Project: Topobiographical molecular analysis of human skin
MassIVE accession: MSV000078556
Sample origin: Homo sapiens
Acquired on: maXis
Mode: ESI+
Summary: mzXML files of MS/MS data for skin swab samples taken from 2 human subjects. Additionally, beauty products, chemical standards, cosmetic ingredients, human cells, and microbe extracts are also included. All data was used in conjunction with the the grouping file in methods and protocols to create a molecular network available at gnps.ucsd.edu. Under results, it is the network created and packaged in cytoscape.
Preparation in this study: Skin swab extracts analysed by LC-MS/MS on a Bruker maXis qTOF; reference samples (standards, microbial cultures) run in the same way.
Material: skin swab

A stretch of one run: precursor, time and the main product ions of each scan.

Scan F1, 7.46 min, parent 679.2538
Ion m/z  Abund
365.1353  999
337.1041  551
366.1389  307
338.1053  79
367.1367  54
457.3488  49
677.4076  43

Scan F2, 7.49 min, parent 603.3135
Ion m/z  Abund
603.3129  999
365.1335  285
413.3757  123
337.1058  93
265.0985  85
287.1527  80
601.3607  80
125.0979  77
149.0984  77
157.1124  77
525.4301  77
194.1060  69
261.1118  69
427.3443  69

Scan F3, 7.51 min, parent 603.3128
Ion m/z  Abund
603.3135  999
365.1350  309
195.0629  110
337.1041  110
500.3577  110
306.1516  93
261.1078  85
524.4391  85
601.3419  82
139.1472  77
113.1309  74
537.3414  68
601.2925  68
151.0360  66

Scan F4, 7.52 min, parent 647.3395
Ion m/z  Abund
647.3394  999
337.1038  424
527.3884  203
528.3908  138
149.0587  102
142.9399  88
645.4095  62
645.4709  60
219.1491  58
287.1427  58
195.0654  55
249.2014  53
391.2841  53
347.2482  51

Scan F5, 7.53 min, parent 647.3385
Ion m/z  Abund
647.3396  999
337.1018  380
527.3915  139
239.0838  62
365.1343  57
338.1038  56
567.4443  48
528.4003  40
435.2992  36
142.9381  35
149.0580  34
151.0322  34
567.3942  33
645.4528  33

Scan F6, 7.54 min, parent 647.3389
Ion m/z  Abund
647.3416  999
337.1030  205
527.3909  133
239.0849  44
338.1139  28
528.3942  27
567.4471  22
142.9394  21
366.1370  21
483.3716  20
196.0666  18
195.0518  18
409.3060  18
309.1296  18

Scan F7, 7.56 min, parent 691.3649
Ion m/z  Abund
691.3666  999
571.4136  150
572.4146  54
689.4918  36
591.4268  31
265.1007  31
283.1139  26
611.4715  22
589.4244  22
365.1400  20
142.9364  20
287.1436  20
573.4252  20
239.0858  17

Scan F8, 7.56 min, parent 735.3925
Ion m/z  Abund
735.3928  999
615.4432  276
616.4479  125
634.4597  76
733.5136  75
142.9370  64
635.4601  64
237.0678  51
633.4537  50
287.1451  47
195.0598  46
283.1510  44
617.4346  44
571.4145  39

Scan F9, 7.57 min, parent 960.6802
Ion m/z  Abund
309.2778  999
960.6823  999
447.2282  125
944.6498  122
957.5994  119
310.2816  108
928.8679  98
867.8981  91
750.6846  88
192.1224  85
197.0867  85
353.2158  85
361.2364  85
161.0997  81

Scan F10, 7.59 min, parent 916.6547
Ion m/z  Abund
309.2783  999
916.6584  792
677.9753  301
789.9926  260
321.9323  146
133.0851  129
310.2791  118
433.9430  101
565.9703  95
899.6435  95
246.9186  82
438.3559  80
453.9461  80
545.9494  75

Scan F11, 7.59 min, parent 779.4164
Ion m/z  Abund
779.4200  999
659.4724  284
678.4819  173
660.4777  101
679.4866  66
239.0833  50
677.4785  49
365.1317  46
435.3047  42
571.4125  42
451.3323  37
310.1333  35
776.5138  33
354.2438  31

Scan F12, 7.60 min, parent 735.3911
Ion m/z  Abund
735.3925  999
615.4444  282
616.4454  121
634.4625  76
633.4507  48
655.4992  46
635.4630  43
141.1145  40
391.2862  36
617.4449  36
309.1302  32
365.1406  32
732.4353  32
283.1104  31

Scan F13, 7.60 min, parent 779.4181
Ion m/z  Abund
779.4160  999
659.4696  262
660.4731  130
678.4781  114
679.4891  78
661.4762  64
677.4781  61
759.4633  42
195.0572  37
699.5153  32
216.1163  31
309.1468  28
511.3211  28
131.1191  25

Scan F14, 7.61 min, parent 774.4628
Ion m/z  Abund
677.4787  999
678.4830  434
679.4810  99
659.4698  88
674.5244  54
673.5247  52
680.4893  48
672.5366  44

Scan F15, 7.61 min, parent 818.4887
Ion m/z  Abund
721.5076  999
722.5119  703
723.5154  178
703.4904  111
717.5541  105
718.5576  92
743.5436  68
477.3385  65
229.1465  50
231.2005  50
350.2364  50
421.3770  50
649.4420  50
721.6536  50

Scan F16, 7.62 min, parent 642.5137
Ion m/z  Abund
642.5146  999
625.4924  214
626.4891  188
365.1365  160
133.0838  130
191.1452  122
636.9523  117
623.4746  112
309.1877  94
415.2679  89
640.4550  89
637.4476  76
343.3253  71
182.0909  69

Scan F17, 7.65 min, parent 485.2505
Ion m/z  Abund
485.2513  999
441.2250  171
313.2709  136
231.1212  131
469.3478  76
213.1124  75
142.9387  53
442.2252  49
447.3603  46
141.1107  39
157.0886  35
470.3499  31
482.3514  31
425.3492  28

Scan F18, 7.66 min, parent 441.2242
Ion m/z  Abund
441.2268  999
151.0972  171
194.1005  122
188.1065  118
310.1612  118
325.2888  114
439.3514  114
303.2398  110
149.0571  106
149.1324  106
257.2559  102
267.1613  102
144.1514  98
151.9865  98

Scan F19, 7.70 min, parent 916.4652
Ion m/z  Abund
177.1465  999
377.3111  548
105.0653  457
201.1766  351
790.2407  258
678.1948  255
577.4824  213
378.3141  206
778.6627  148
248.0075  139
129.1012  135
322.0334  135
111.0773  132
320.0376  132

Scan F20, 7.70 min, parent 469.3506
Ion m/z  Abund
449.5229  999
450.5306  803
453.4756  522
239.2240  422
133.1267  416
240.2273  416
221.2081  236
466.5694  206
425.4795  196
241.2310  181
467.4879  176
343.4217  146
327.3571  125
406.4773  125

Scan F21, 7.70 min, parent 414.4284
Ion m/z  Abund
412.4962  999
411.4915  970
145.1514  793
107.1025  764
211.2319  705
393.4400  705
397.4121  705
129.1148  676
187.0876  676
397.4398  676
133.0945  646
321.3267  646
227.0959  617
124.1254  588

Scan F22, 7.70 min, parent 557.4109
Ion m/z  Abund
549.0714  999
227.2352  429
549.5797  407
133.1281  299
125.1377  261
287.0923  233
207.1051  201
302.2531  201
225.1309  195
299.1550  190
371.2200  185
373.2180  179
539.5497  174
555.6389  163

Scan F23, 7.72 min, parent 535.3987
Ion m/z  Abund
535.3982  999
526.8835  492
527.3868  277
527.8887  137
529.3616  137
525.2817  77
415.2727  75
533.3389  58
275.1396  51
186.1230  49
339.7132  49
102.0664  47
125.1292  46
153.0916  46

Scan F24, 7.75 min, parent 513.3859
Ion m/z  Abund
513.3848  999
504.8725  555
505.3773  231
123.0803  170
481.3474  168
505.8701  138
161.1173  118
243.1188  111
159.1223  104
511.3314  100
189.1057  95
499.3641  95
133.0843  86
211.1301  84

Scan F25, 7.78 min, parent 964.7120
Ion m/z  Abund
964.7122  999
949.7042  115
962.6030  98
654.2642  95
492.2212  91
651.4094  91
495.3402  88
715.5035  88
309.0594  84
957.6073  84
131.1283  81
141.1642  81
545.3574  81
109.1030  78

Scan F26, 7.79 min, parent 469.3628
Ion m/z  Abund
469.3628  999
460.8488  810
461.3497  708
463.8284  392
463.3222  363
461.8452  275
133.0838  192
340.2140  158
348.7230  158
349.2178  150
177.1106  135
123.1171  109
409.3440  109
351.1975  106

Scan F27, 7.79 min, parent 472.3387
Ion m/z  Abund
463.3239  999
472.3405  964
461.3496  865
463.8245  758
460.8463  611
469.3562  500
464.3270  437
351.1955  424
461.8521  384
469.8613  379
470.3638  268
309.2750  232
254.1392  192
133.0841  183

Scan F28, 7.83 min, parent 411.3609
Ion m/z  Abund
411.3616  999
396.4142  92
124.0793  63
159.1123  60
357.7098  58
133.0954  56
153.0226  56
252.0560  56
377.2248  56
103.0589  52
119.0815  52
288.1710  52
371.2404  52
107.0445  49

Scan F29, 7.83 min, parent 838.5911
Ion m/z  Abund
838.5948  999
523.3602  435
834.6406  182
524.3625  100
835.6458  76
522.3493  49
830.2272  47
337.1041  45
365.1380  45
495.3627  44
835.5541  41
338.1131  35
443.2761  35
373.2657  34

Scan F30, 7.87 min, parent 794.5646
Ion m/z  Abund
794.5679  999
790.6121  164
791.6196  115
773.5873  50
499.2509  44
449.3205  42
792.6025  38
424.6772  37
314.3034  35
485.2492  34
791.5170  33
133.0867  32
285.2122  32
339.2075  32

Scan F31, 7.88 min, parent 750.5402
Ion m/z  Abund
750.5401  999
746.5883  117
747.5930  63
748.5884  42
177.1076  36
337.1102  33
171.0653  30
309.2774  28
338.3438  25
627.2213  23
729.5575  23
314.3125  22
341.1178  22
748.4682  22

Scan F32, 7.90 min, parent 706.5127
Ion m/z  Abund
706.5162  999
365.1349  756
366.1380  139
703.5649  134
702.5591  92
686.5441  35

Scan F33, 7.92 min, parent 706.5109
Ion m/z  Abund
365.1352  999
706.5177  524
366.1384  175
703.5672  55
105.0321  43
704.4962  43
367.1388  41

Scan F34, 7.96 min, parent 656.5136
Ion m/z  Abund
639.5064  999
313.3170  466
177.1070  407
640.5101  398
221.1432  369
415.2499  359
215.1531  330
265.1586  320
641.4786  320
233.1729  281
311.2550  262
317.0976  262
314.3254  252
259.1216  242

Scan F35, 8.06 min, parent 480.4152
Ion m/z  Abund
463.3983  999
464.4044  169
239.1512  166
141.1111  151
177.0925  111
419.3725  91
313.3047  81
435.3669  71
153.1701  68
174.1420  66
120.0902  63
175.1280  63
179.0773  63
337.1110  61

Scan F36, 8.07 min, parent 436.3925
Ion m/z  Abund
419.3722  999
195.1235  461
420.3802  284
134.0876  135
269.2809  116
133.0840  110
391.3443  100
401.3387  97
131.0827  84
159.1148  81
203.1774  81
151.1005  77
229.1946  77
137.0979  74

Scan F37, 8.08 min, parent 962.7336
Ion m/z  Abund
962.7359  999
173.1524  135
231.1976  72
960.7009  67
589.2831  60
232.2053  52
175.1315  50
116.1171  49
947.6849  49
407.3466  47
128.1111  45
163.0739  45
259.1598  45
133.0636  43

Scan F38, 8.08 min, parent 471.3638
Ion m/z  Abund
471.3640  999
117.0917  122
437.3471  82
153.0890  79
452.7484  79
93.0706  74
235.1746  71
110.0583  65
411.0264  65
119.0880  62
264.2446  62
138.1405  59
281.2072  59
324.2819  59

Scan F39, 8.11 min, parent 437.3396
Ion m/z  Abund
437.3414  999
107.0849  115
158.1133  89
147.1155  65
419.3763  62
157.1000  60
237.1668  45
381.9001  45
95.0257  43
177.0930  43
196.1238  43
147.0807  41
150.1344  41
177.1117  41

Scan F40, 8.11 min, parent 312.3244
Ion m/z  Abund
312.3244  999
149.0593  216
215.1472  46
105.0342  42
169.0147  39
225.1495  39
167.0818  37
279.2670  37
293.2013  37
197.1147  35
230.9680  35
118.9709  33
208.1394  33

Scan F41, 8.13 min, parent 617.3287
Ion m/z  Abund
617.3300  999
142.9357  125
538.4639  101
337.1039  87
497.3772  80
265.1071  71
537.4351  69
518.3901  55
539.4568  55
561.4457  53
202.1680  50
141.0910  48
177.0559  48
291.1927  48

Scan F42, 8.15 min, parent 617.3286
Ion m/z  Abund
617.3298  999
497.3828  165
615.4485  123
537.4305  89
538.4582  76
243.1195  67
239.0855  65
513.3738  60
537.3744  56
574.9041  56
133.0224  51
177.1106  43
335.7631  43
535.1679  43

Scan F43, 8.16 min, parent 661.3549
Ion m/z  Abund
661.3558  999
541.4078  110
542.4113  80
313.2669  51
467.3643  38
265.1035  35
581.3989  35
507.4066  31
616.9496  31
142.9361  28
309.1219  27
195.0585  27
369.2626  27
493.3505  26

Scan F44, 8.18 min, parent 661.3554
Ion m/z  Abund
661.3575  999
541.4065  204
142.9376  45
265.1030  27
542.4127  27
507.4008  25
243.1229  22
239.0857  21
283.1123  21
581.4039  19
581.4549  19
582.4866  19
449.3073  17
365.1344  17

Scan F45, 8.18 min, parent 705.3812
Ion m/z  Abund
705.3828  999
365.1347  425
585.4321  230
366.1382  112
586.4343  76
239.0834  50
164.0782  42
142.9365  35
133.0865  28
405.2932  27
702.5263  26
703.4902  25
309.1245  25
195.0587  24

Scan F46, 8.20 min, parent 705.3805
Ion m/z  Abund
705.3820  999
365.1339  307
585.4336  238
586.4382  114
366.1400  64
142.9353  44
605.4528  33
239.0853  32
309.1266  31
405.2890  28
604.4547  27
587.4366  26
606.4380  21
283.1114  21

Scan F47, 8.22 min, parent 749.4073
Ion m/z  Abund
749.4084  999
629.4583  315
648.4730  201
630.4643  150
647.4689  123
649.4729  112
173.1506  60
650.4819  48
631.4640  38
239.0827  35
405.2994  28
265.0998  23
747.5312  23
746.5221  22

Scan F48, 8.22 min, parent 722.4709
Ion m/z  Abund
642.5138  999
643.5178  505
625.4831  154
647.4670  137
626.5084  107
644.5160  71
283.2590  46
627.5134  42

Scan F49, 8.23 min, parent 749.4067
Ion m/z  Abund
749.4084  999
629.4604  242
648.4733  107
630.4592  88
649.4749  88
647.4681  64
631.4684  28
283.1089  22
669.5058  22
309.2768  20
142.9372  19
231.1921  17
287.1477  16
265.1006  16

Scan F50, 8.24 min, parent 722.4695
Ion m/z  Abund
642.5134  999
643.5161  395
625.4868  169
647.4690  129
626.5180  106
644.5188  102
627.5168  41

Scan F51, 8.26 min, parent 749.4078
Ion m/z  Abund
749.4089  999
629.4587  280
648.4725  111
630.4645  96
649.4735  66
647.4702  44
239.0840  39
631.4662  32
669.5137  26
365.1369  23
265.0985  22
366.1386  21
715.4286  21
669.4566  19

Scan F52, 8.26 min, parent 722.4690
Ion m/z  Abund
642.5139  999
643.5173  598
647.4717  155
644.5190  151
625.4882  121
626.5142  95
381.1032  84
645.5143  80
227.1280  71
722.4676  69
719.4786  65
159.0823  63
365.1238  58
275.1525  56

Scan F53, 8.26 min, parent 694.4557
Ion m/z  Abund
694.4579  999
691.5052  158
379.2469  141
227.1228  95
313.2760  88
145.1030  68
530.0294  68
201.1179  63
223.1403  63
363.2550  63
509.3901  63
199.1547  58
203.1388  58
265.1472  58

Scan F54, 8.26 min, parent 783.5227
Ion m/z  Abund
686.5418  999
691.4951  934
687.5411  446
692.4996  160
688.5430  90
487.3156  83
133.0847  70
322.2303  63
365.1385  63
277.1844  61
171.1199  56
200.1379  56
219.1167  56
105.0321  54

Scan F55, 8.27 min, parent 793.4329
Ion m/z  Abund
793.4350  999
673.4872  232
692.4983  92
674.4840  68
693.5060  54
691.4974  36
195.0581  31
791.5726  31
675.4939  29
239.0881  24
122.0814  24
309.2727  23
601.4165  22
265.1005  20

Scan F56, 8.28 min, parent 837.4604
Ion m/z  Abund
837.4627  999
717.5122  323
737.5289  214
736.5287  160
718.5184  94
735.5234  81
738.5248  72
719.5200  52
749.4139  35
219.1314  30
835.5513  28
261.1673  27
493.3529  27
545.3065  27

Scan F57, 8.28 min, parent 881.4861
Ion m/z  Abund
881.4893  999
761.5339  249
780.5485  193
781.5573  189
779.5452  98
793.4266  73
878.6072  73
762.5417  60
673.4785  54
782.5554  48
123.1201  46
153.1235  44
170.1564  43
298.7180  41

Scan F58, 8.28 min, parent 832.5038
Ion m/z  Abund
735.5244  999
736.5233  484
737.5263  126
731.5659  110
717.5154  89

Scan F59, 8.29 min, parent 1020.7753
Ion m/z  Abund
1020.7772  999
173.1544  91
289.2346  64
231.1940  62
1003.7657  33
115.1103  31
1018.7170  25
1004.7681  24
235.1502  24
1016.6666  24
225.1136  23
539.4215  23
226.9368  22
149.0887  21

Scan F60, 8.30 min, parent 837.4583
Ion m/z  Abund
837.4615  999
717.5101  260
736.5269  146
737.5336  123
718.5145  94
835.5403  88
738.5209  78
233.2304  70
735.5276  64
681.4630  62
103.0529  57
315.1532  53
701.7383  53
722.9949  53

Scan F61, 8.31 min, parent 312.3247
Ion m/z  Abund
312.3249  999
149.0568  175
147.0758  52
121.1055  50
135.1149  48
149.0954  48
179.1413  48
273.2167  46
105.0349  44
143.9820  44
149.1289  44
275.2693  44
123.1201  40
223.1789  40

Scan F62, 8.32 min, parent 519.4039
Ion m/z  Abund
511.3947  999
519.4006  992
510.8911  943
513.3691  329
513.8753  326
231.1943  303
173.1540  285
115.1142  248
511.8921  211
327.7564  200
269.7173  178
270.2202  174
298.7352  170
233.1793  152

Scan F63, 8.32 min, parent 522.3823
Ion m/z  Abund
522.3823  999
511.3953  552
513.8685  529
519.4039  515
519.9021  506
173.1540  502
510.8884  479
513.3701  433
520.3997  333
115.1085  310
511.8933  306
514.3710  296
231.1959  255
243.1731  214

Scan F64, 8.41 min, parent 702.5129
Ion m/z  Abund
365.1337  999
163.0747  160
362.2325  153
429.2510  143
241.1380  115
164.0793  104
430.2507  104
700.6169  104
269.7215  101
227.1257  97
401.2253  97
119.0836  94
105.0728  90
309.2732  90

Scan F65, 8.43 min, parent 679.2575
Ion m/z  Abund
365.1345  999
337.1038  478
366.1377  255
338.1076  104
677.4912  90
283.2616  56
284.2626  48
367.1383  40

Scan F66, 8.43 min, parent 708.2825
Ion m/z  Abund
365.1355  999
366.1361  286
367.1426  110
706.5091  43

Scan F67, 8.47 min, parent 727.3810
Ion m/z  Abund
337.1038  999
338.1042  246
725.5895  141
413.2639  96
724.5328  63
313.2908  59
417.2325  57
725.5252  57
410.1762  54
366.1363  52
399.3210  52
403.2479  52
415.2612  50
534.5975  50

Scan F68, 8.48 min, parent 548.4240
Ion m/z  Abund
548.4254  999
539.9094  603
540.4127  468
173.1533  394
115.1099  364
540.9116  224
542.3898  204
214.1522  192
233.1762  165
295.2290  145
270.2146  106
231.1971  101
289.2331  101
291.2242  93

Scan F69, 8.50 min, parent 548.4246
Ion m/z  Abund
548.4259  999
539.9108  727
540.4119  473
173.1529  235
540.9158  174
542.3890  164
542.8873  142
117.0893  132
214.1553  121
115.1106  102
327.7567  99
277.2149  98
233.1717  96
272.1945  95

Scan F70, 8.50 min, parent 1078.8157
Ion m/z  Abund
1078.8171  999
173.1513  159
115.1107  89
358.9253  59
1061.8044  55
231.1996  52
137.1002  48
159.1373  46
205.0986  46
520.3382  44
313.2184  42
1076.7405  42
180.0924  39
195.0932  39

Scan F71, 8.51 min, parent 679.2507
Ion m/z  Abund
365.1346  999
337.1047  412
366.1362  263
338.1049  129
677.6108  108
367.1351  81
677.4554  70
676.4829  53

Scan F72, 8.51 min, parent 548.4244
Ion m/z  Abund
548.4249  999
539.9114  755
540.4125  437
173.1520  292
542.3882  290
540.9175  182
542.8934  169
231.1960  144
298.7383  124
269.7208  121
115.1113  110
243.1745  90
175.1324  83
232.1982  82

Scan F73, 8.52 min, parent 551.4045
Ion m/z  Abund
551.4046  999
548.9261  703
540.4108  590
548.4279  491
540.9135  485
542.3894  408
549.4302  369
539.9117  364
173.1520  275
542.8918  263
233.1742  175
272.1935  171
295.2257  171
243.1753  161

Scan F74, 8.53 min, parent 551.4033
Ion m/z  Abund
551.4030  999
548.9249  636
539.9116  458
540.4123  441
542.3884  411
548.4249  359
549.4265  307
540.9147  278
173.1540  264
231.1924  219
542.8907  183
115.1114  145
117.0886  138
232.1976  116

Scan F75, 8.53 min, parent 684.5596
Ion m/z  Abund
684.5591  999
667.5339  191
668.5347  137
177.1121  84
339.2643  67
366.1393  61
605.4927  56
367.1447  54
681.5656  54
649.4835  51
682.5507  51
677.5240  47
133.0842  45
455.3282  45

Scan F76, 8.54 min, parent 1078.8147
Ion m/z  Abund
1078.8179  999
115.1144  98
173.1529  82
291.2299  64
233.1696  55
104.9933  51
316.7752  51
389.1879  49
377.1590  47
705.4981  47
174.1578  44
267.1676  44
371.2020  44
464.3621  44

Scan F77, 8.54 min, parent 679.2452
Ion m/z  Abund
365.1350  999
337.1027  589
366.1382  203
338.1053  140
677.6224  95
367.1393  91
676.6075  59
283.2589  58
667.5315  52
677.5056  49
232.1416  45
677.4473  41

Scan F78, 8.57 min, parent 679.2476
Ion m/z  Abund
365.1344  999
337.1035  485
366.1378  216
677.4594  89
338.1042  85
283.2574  63
367.1362  59
284.2610  53
676.5049  40

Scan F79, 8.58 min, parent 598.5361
Ion m/z  Abund
596.5113  999
579.4795  662
580.4827  590
327.1993  297
385.3617  229
581.4861  193
341.3372  140
337.0998  132
581.5349  132
265.1642  116
515.3795  108
209.1357  104
544.0997  104
133.0835  100

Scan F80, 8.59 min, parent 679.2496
Ion m/z  Abund
365.1346  999
337.1034  595
366.1386  189
338.1052  86
677.4698  80
283.2659  58
339.1052  48
367.1400  42

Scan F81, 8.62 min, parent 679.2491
Ion m/z  Abund
365.1347  999
337.1038  424
366.1366  266
283.2600  138
338.1055  102
677.4637  98
676.6069  86
677.6036  55
117.0917  42
107.0835  41

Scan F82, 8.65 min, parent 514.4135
Ion m/z  Abund
514.4128  999
476.3707  211
471.3712  189
194.1261  184
365.1286  178
193.1193  173
481.3861  157
211.1414  151
486.8453  151
463.2399  146
512.8636  146
245.9757  140
300.9552  140
95.0836  135

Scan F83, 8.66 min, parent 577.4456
Ion m/z  Abund
577.4440  999
568.9291  365
569.4334  212
337.1030  210
173.1526  196
569.9255  114
575.4803  100
117.0894  78
365.1384  73
571.9097  71
127.1137  68
251.1852  68
366.1357  68
101.0963  66

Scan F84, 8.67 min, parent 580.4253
Ion m/z  Abund
580.4242  999
577.9446  844
577.4466  703
578.4487  519
569.4384  493
568.9332  403
569.9371  315
571.9058  289
231.1914  243
115.1103  217
173.1501  209
571.4081  199
260.2307  116
214.1585  111

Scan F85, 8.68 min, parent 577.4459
Ion m/z  Abund
577.4459  999
568.9310  359
569.4340  253
173.1514  193
571.4097  104
571.9101  102
569.9340  98
337.1035  53
175.1312  52
365.1341  48
327.7616  47
117.0915  46
115.1111  43
243.1743  42

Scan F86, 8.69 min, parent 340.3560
Ion m/z  Abund
340.3558  999
163.0733  223
338.1078  148
105.0336  119
299.3068  25
154.0152  21
107.9597  20
151.1102  19
179.0747  18
337.1031  18
338.1863  18
223.0867  17
270.3127  17

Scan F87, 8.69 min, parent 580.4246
Ion m/z  Abund
577.9472  999
580.4258  832
577.4438  553
578.4479  377
571.4104  286
568.9367  262
569.4349  234
569.9360  183
571.9185  159
173.1537  157
115.1112  126
570.4409  112
117.0902  110
214.1539  108

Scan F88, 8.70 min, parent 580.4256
Ion m/z  Abund
580.4267  999
577.9470  692
577.4463  492
568.9341  330
578.4496  297
569.4327  221
173.1529  172
571.4080  154
571.9108  118
569.9355  115
115.1102  96
231.1937  85
243.1761  56
117.0920  52

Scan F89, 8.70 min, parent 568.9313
Ion m/z  Abund
568.9340  999
173.1534  463
115.1107  424
269.7165  294
272.1948  291
117.0929  263
233.1727  212
291.2194  182
298.7392  154
357.2789  154
214.1552  148
185.1305  145
552.4982  145
356.7798  142

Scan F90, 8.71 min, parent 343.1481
Ion m/z  Abund
163.0746  999
105.0331  487
340.3526  405
164.0766  101
341.3513  93
119.0879  74
252.1599  66
343.1468  63
265.1889  57
184.8916  55
291.1874  52
341.2640  41

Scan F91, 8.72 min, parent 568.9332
Ion m/z  Abund
568.9320  999
173.1538  761
115.1115  309
269.7184  301
552.4968  245
203.1641  240
289.2370  223
233.1753  212
243.1751  200
231.1948  197
298.7367  185
264.2687  180
327.7612  172
553.5011  157
